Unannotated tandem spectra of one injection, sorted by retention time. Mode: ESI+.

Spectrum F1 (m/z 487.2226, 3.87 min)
strong (>30%): 182.097
medium (5-30%): 198.091 183.099
weak (<5%): 485.298 484.303 199.096 184.102 110.073

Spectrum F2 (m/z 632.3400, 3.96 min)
strong (>30%): 305.151 287.140
medium (5-30%): 629.356 629.253 617.272 549.234 470.214 433.206 415.176 351.206 330.164 321.139 307.152 306.154 303.136 286.143 274.144 259.095 245.128 212.105 211.131 210.126 198.119 191.116 190.058 186.124 183.099 182.096 172.101 156.084 140.069 136.075 130.089 129.103 120.082 110.071

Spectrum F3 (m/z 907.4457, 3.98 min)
strong (>30%): 620.302 263.140 235.145 136.076
medium (5-30%): 907.435 905.399 815.020 753.350 733.393 677.266 663.225 622.311 621.311 603.276 592.288 492.219 491.263 491.216 466.127 439.072 436.133 428.114 409.209 378.126 361.160 328.183 307.111 267.101 264.143 263.100 236.151 235.112 229.120 141.105 129.096 120.079

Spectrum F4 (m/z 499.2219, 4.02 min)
strong (>30%): 212.107 196.113
medium (5-30%): 197.116
weak (<5%): 497.302 496.314 439.293 391.089 364.009 353.236 343.156 336.168 333.968 305.101 302.068 287.150 285.190 246.093 228.086 224.079 208.069 199.039 195.095 194.098 184.074 183.116 174.125 166.068 158.069 140.083 139.047 137.049 131.080 131.055 116.076 95.050 94.071

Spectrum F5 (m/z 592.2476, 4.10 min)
strong (>30%): 344.170 343.165 196.112
medium (5-30%): 590.300 589.236 574.378 573.763 498.190 492.243 470.261 469.252 468.252 466.232 449.193 447.526 428.123 369.159 358.116 357.146 345.176 303.100 286.171 286.110 283.144 259.076 255.138 230.156 208.113 197.111 156.082 130.060 127.093
weak (<5%): 571.279 446.678 210.123 170.061

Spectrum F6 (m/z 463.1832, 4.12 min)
strong (>30%): 463.181
medium (5-30%): 448.163 387.080 369.065
weak (<5%): 461.254 449.159 447.242 425.216 402.066 388.075 375.032 371.175 370.058 351.063 334.670 323.183 321.130 311.180 289.208 287.139 267.174 262.121 249.128 248.125 241.040 208.153 197.138 192.079 191.070 182.101 173.091 173.074 149.023 139.049 135.116 97.080

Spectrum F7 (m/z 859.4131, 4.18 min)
strong (>30%): 686.324 685.313
medium (5-30%): 774.114 687.322 679.370 589.734 588.262 586.148 553.234 520.206 502.170 459.199 451.226 446.835 427.215 408.192 353.138 348.198 343.139 321.120 314.149 286.153 283.149 245.082 217.134 217.080 215.107 213.086 212.107 212.072 201.122 198.129 184.072 172.118 130.044 120.078

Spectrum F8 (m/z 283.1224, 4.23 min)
strong (>30%): 196.112
medium (5-30%): 211.134 210.129 197.115
weak (<5%): 243.125 220.145 213.115 212.145 209.117 197.088 195.105 194.094 184.104 183.112 182.097 181.090 174.094 165.103 165.074 158.010 119.145 119.075 118.068 98.058 83.086

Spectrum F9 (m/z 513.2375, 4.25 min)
strong (>30%): 210.128
medium (5-30%): 211.131 196.112
weak (<5%): 513.238 480.197 252.104 212.134 197.118

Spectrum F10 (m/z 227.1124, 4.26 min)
strong (>30%): 182.097
medium (5-30%): 200.076 198.073 183.099 175.111 172.042 170.080 165.068 157.107 156.079 147.118 145.103 133.074 129.071 128.057 123.116 121.099 117.061 106.074 87.017
weak (<5%): 202.082 183.065 181.092 180.068 173.012 154.076 149.984 147.048 146.065 144.044 143.038 134.058 122.103 116.047 107.088 94.059

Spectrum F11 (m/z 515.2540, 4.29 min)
strong (>30%): 210.128
medium (5-30%): 211.131 210.093 196.113
weak (<5%): 515.251 513.244 512.251 252.102 226.123 212.137 211.095 210.256 197.113 182.094

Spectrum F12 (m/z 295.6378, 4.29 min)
strong (>30%): 196.112
medium (5-30%): 230.153 197.116 182.096 181.089 120.081
weak (<5%): 274.144 269.174 252.114 245.100 231.162 208.111 199.034 198.163 192.076 191.094 189.147 184.978 183.096 180.080 180.037 176.071 171.097 168.098 167.083 158.071 154.083 145.103 132.103 131.000 130.070 122.061 121.084 121.059 107.085 94.071

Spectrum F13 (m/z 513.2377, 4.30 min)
strong (>30%): 210.128
medium (5-30%): 211.130 210.092 196.111
weak (<5%): 480.200 270.117 252.100 226.126 212.132 211.097 197.115 182.100 130.087

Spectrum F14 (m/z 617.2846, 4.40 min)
strong (>30%): 196.113
medium (5-30%): 601.269 599.255 540.005 488.284 477.984 460.186 455.992 436.215 421.076 420.193 413.982 368.199 359.140 289.941 287.137 271.063 261.149 231.111 210.126 197.116 149.066 140.068 119.085
weak (<5%): 554.216 420.103 402.180 393.977 391.986 371.247 330.133 328.154 311.117 155.147 123.116 122.061

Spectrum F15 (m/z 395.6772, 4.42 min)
strong (>30%): 210.128
medium (5-30%): 230.155 211.131 196.111
weak (<5%): 329.199 274.143 233.059 231.157 214.089 212.133 199.066 195.103 194.096 187.055 179.050 162.037 146.064 129.068 122.063 120.082

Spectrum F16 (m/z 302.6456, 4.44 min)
strong (>30%): 210.128 196.112
medium (5-30%): 211.133 197.115
weak (<5%): 298.149 286.159 243.125 232.134 231.159 230.152 221.135 220.141 212.140 198.121 195.103 194.096 184.112 183.105 181.086 167.086 165.104 165.069 158.101 120.080 119.072

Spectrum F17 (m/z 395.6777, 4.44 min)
strong (>30%): 210.128
medium (5-30%): 329.201 230.154 211.132 197.114 196.109
weak (<5%): 385.174 378.203 378.159 328.226 324.101 283.145 271.179 254.071 249.110 238.106 233.062 220.110 215.126 214.115 212.117 210.176 197.091 195.103 194.097 191.096 189.127 184.127 184.110 182.089 177.087 161.094 123.084 120.083 109.065 91.055

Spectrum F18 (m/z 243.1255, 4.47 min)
strong (>30%): 182.097
medium (5-30%): 197.116 196.112 183.100 181.089
weak (<5%): 199.100 195.103 184.104 180.080 174.055 170.092 169.088 167.073 166.075 165.070 163.062 156.082 154.073 147.042 146.059 145.052 132.100 130.064 128.049 103.052

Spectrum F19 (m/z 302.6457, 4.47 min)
strong (>30%): 210.127 196.112
medium (5-30%): 211.134 197.116 183.103
weak (<5%): 299.150 298.141 286.197 286.161 285.101 242.060 239.117 230.154 221.140 220.136 215.072 214.072 213.117 213.055 212.133 209.117 198.118 198.068 195.099 194.097 184.113 182.096 165.103 165.071 162.048 158.090 120.078 119.075 107.082 105.069 91.054

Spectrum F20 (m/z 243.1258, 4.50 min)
strong (>30%): 196.112 182.096
medium (5-30%): 228.223 217.073 202.218 199.871 199.146 199.110 197.108 197.049 197.027 192.081 180.080 179.103 169.088 167.027 158.981 146.057 146.033 144.045 132.104 131.049 128.045 122.028 103.055 93.056 91.057 81.078

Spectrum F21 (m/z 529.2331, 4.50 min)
strong (>30%): 224.107
medium (5-30%): 225.110 182.096
weak (<5%): 527.301 241.141 240.137 196.111 183.097 183.081

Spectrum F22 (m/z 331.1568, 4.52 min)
strong (>30%): 210.128 196.113
medium (5-30%): 329.199 316.058 315.052 287.052 270.051 230.152 211.132 197.116
weak (<5%): 327.185 314.178 302.042 301.033 289.070 286.163 286.046 273.034 258.054 231.155 220.142 212.136 198.117 194.093 187.157 182.098 173.136 170.117 169.065 165.110 149.061 146.061 122.061 119.071 116.015 104.053

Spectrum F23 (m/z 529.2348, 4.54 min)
strong (>30%): 224.107 182.097
medium (5-30%): 527.303 513.288 511.289 483.226 449.289 441.311 376.673 362.156 355.256 350.182 250.184 245.149 240.136 225.112 222.127 217.159 210.129 209.115 198.121 197.112 196.147 196.109 193.095 183.081 179.187 174.127 173.134 170.093 161.138 160.023 148.066 146.060 138.052 86.098

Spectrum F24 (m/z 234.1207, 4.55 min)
strong (>30%): 196.114 182.096
medium (5-30%): 213.055 197.115 190.060 183.105 181.088 175.994 174.056 170.064 169.090 165.065 154.079 153.073 149.068 144.044 133.051 125.075 117.051 116.046 103.056 99.062 91.048
weak (<5%): 215.064 201.126 200.120 188.131 186.049 181.208 180.080 161.069 153.995 147.041 141.096 118.062 78.048

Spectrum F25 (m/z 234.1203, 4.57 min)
strong (>30%): 196.111 182.097 91.049
medium (5-30%): 199.098 197.118 183.101 181.087 180.080 172.041 144.044
weak (<5%): 200.155 200.074 198.121 198.055 188.104 184.107 182.061 173.077 173.043 167.072 166.074 165.056 161.044 154.074 152.090 146.089 146.058 145.048 134.060 130.065 120.042 117.055 116.047 109.096 102.045 78.039

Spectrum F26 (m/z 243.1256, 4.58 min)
strong (>30%): 196.112 182.096
medium (5-30%): 199.100 197.116 183.100 181.089 180.081 172.039 144.044 116.050 91.048
weak (<5%): 198.118 195.106 194.100 188.035 184.106 173.041 170.096 169.088 168.080 167.077 166.075 165.070 163.062 158.059 155.080 154.077 147.044 146.060 145.052 134.061 130.065 129.059 128.049 99.062 90.042

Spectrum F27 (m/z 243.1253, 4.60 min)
strong (>30%): 196.112 182.097
medium (5-30%): 199.101 197.117 183.099 181.090 180.082 172.040 144.045 91.049
weak (<5%): 200.073 194.089 190.051 184.105 177.087 174.052 173.085 173.058 170.094 167.075 165.074 164.066 163.061 162.057 156.043 154.078 146.060 145.049 129.072 122.061 118.064 117.058 116.050 115.055 109.065 90.042

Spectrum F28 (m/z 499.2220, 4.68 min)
strong (>30%): 210.092
medium (5-30%): 211.094 210.127 196.111 183.080 182.096
weak (<5%): 331.082 211.130 197.116

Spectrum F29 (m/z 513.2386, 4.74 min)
strong (>30%): 224.107 182.097
medium (5-30%): 225.111 210.128 183.082
weak (<5%): 457.305 226.114 196.111

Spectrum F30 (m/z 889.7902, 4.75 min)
strong (>30%): 771.387 634.338 613.291 500.213 483.179 429.173 412.150 315.134 314.145 303.177 297.124 284.192 244.093 186.087 171.112 158.092
medium (5-30%): 821.919 772.395 670.312 614.289 596.273 430.194 357.176 325.188 325.121 298.115 258.111 243.146 242.155 224.105 216.098 210.094 203.114 196.111 175.117 110.073

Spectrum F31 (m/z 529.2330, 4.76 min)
strong (>30%): 240.103 224.107
medium (5-30%): 241.105 225.110 210.091 196.112 183.080 182.096
weak (<5%): 527.310 516.241 507.744 497.089 441.089 437.051 423.079 279.047 273.130 272.129 270.048 264.096 256.130 255.208 242.106 231.022 211.137 211.102 210.128 198.087 197.115 194.095 184.093 176.070 157.104 156.074 146.060 131.086

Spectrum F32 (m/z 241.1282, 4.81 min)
strong (>30%): 196.112
medium (5-30%): 213.113 210.127 197.117 195.105 182.096 181.090 172.037 165.070 98.054
weak (<5%): 237.110 236.104 224.104 211.132 203.060 201.105 198.120 183.104 180.087 170.095 168.090 167.085 166.077 162.058 159.068 157.056 154.073 150.968 148.039 147.065 146.061 145.045 144.079 121.054 100.076 97.049

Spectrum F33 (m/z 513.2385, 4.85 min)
strong (>30%): 224.107
medium (5-30%): 225.110 183.083 182.097
weak (<5%): 239.117 184.084

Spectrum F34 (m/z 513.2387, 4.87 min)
strong (>30%): 224.107
medium (5-30%): 225.110 183.080 182.097
weak (<5%): 465.255 447.243 210.132 184.085

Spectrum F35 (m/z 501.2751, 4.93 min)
strong (>30%): 501.274 210.128 210.091 196.112
medium (5-30%): 486.249 211.131 211.094 197.116
weak (<5%): 499.255 498.263 487.246 483.262 212.104 198.119 185.133 183.082 182.094 178.086 145.100

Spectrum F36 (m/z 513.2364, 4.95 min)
strong (>30%): 224.107
medium (5-30%): 225.110 183.081 182.097
weak (<5%): 226.112 210.128 210.090 184.083

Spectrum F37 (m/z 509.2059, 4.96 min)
strong (>30%): 224.107
medium (5-30%): 465.251 447.245 225.109 183.099 183.079 182.097
weak (<5%): 507.395 483.261 463.229 448.246 446.216 445.208 429.234 411.206 407.164 355.262 254.120 247.169 235.132 226.113 210.126 196.111 184.082

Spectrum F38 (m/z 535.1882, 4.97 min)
strong (>30%): 262.054 196.112
medium (5-30%): 465.251 447.243 263.054 197.115 182.095
weak (<5%): 498.187 484.304 484.267 462.236 460.966 429.233 411.187 378.263 371.113 355.268 353.234 335.240 317.230 265.056 264.050 262.126 259.209 236.148 224.110 212.110 210.127 210.088 198.115 180.083 157.011 150.061 147.156 125.098 95.055

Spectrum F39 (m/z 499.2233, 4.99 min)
strong (>30%): 210.128 210.092 196.112
medium (5-30%): 211.131 211.094 197.117 182.096
weak (<5%): 497.246 256.132 183.081

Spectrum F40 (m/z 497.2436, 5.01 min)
strong (>30%): 210.128
medium (5-30%): 211.131 196.112
weak (<5%): 497.247 464.210 197.114

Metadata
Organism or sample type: Mus musculus
Instrument: impact
Method: C18 RP-UHPLC, Bruker Maxis Impact, positive ESI
Extract: methanol-water (1:1)
Material: caecum tissue
Health: healthy
Study: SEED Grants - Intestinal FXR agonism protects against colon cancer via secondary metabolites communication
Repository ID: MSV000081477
